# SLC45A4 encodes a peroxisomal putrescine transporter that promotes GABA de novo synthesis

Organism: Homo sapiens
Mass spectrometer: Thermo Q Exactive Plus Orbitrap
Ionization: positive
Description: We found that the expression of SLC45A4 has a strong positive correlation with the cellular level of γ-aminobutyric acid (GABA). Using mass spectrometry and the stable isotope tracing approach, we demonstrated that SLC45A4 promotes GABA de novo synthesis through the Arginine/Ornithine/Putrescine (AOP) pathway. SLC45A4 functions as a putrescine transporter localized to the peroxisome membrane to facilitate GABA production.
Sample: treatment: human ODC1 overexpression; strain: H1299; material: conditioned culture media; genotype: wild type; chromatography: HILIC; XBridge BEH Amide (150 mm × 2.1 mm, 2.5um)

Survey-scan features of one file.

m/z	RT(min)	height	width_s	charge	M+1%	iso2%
288.290	1.27	5.8e5	8	-	-	-
579.909	1.27	2.8e5	19	-	-	-
554.906	1.30	5.5e6	24	1	20	5
571.933	1.30	4.0e6	20	1	20	5
537.879	1.30	1.6e6	20	1	18	4
578.906	1.30	1.3e6	19	-	-	-
372.244	1.30	1.3e6	4	1	25	-
552.911	1.30	1.1e6	19	-	-	-
419.275	1.30	6.3e5	91	-	-	-
597.913	1.30	4.8e5	24	-	-	-
535.884	1.30	3.0e5	24	1	20	-
675.440	1.31	3.3e5	4	2	53	-
653.428	1.31	2.8e5	3	2	63	-
358.228	1.32	4.4e5	6	1	25	-
741.480	1.32	2.7e5	4	2	75	-
719.467	1.33	2.9e5	4	2	66	-
697.454	1.33	2.8e5	4	2	89	-
672.409	1.34	3.7e5	5	1	27	-
496.340	1.35	3.0e5	5	1	28	-
606.370	1.35	5.0e5	5	2	57	-
562.344	1.35	4.4e5	5	2	52	-
650.396	1.35	4.4e5	5	2	54	-
518.318	1.35	3.1e5	6	2	53	-
186.222	1.35	3.0e5	9	1	18	-
694.422	1.35	2.9e5	5	2	63	-
584.357	1.36	4.6e5	5	2	67	-
628.383	1.36	4.4e5	5	2	62	-
540.331	1.36	3.7e5	5	2	57	-
165.051	1.43	3.2e6	18	1	5	14
222.005	1.43	9.6e5	18	-	-	-
203.223	1.43	2.9e5	12	-	-	-
240.028	1.43	2.8e5	44	-	-	-
176.140	1.44	6.4e5	15	-	-	-
225.072	1.44	5.5e5	15	1	10	-
166.052	1.44	3.6e5	18	-	-	-
181.029	1.44	9.8e6	19	1	6	-
140.002	1.44	1.7e6	19	1	4	-
88.051	1.44	1.4e6	170	-	-	-
222.055	1.44	1.3e6	21	-	-	-
119.090	1.44	3.2e5	20	-	-	-
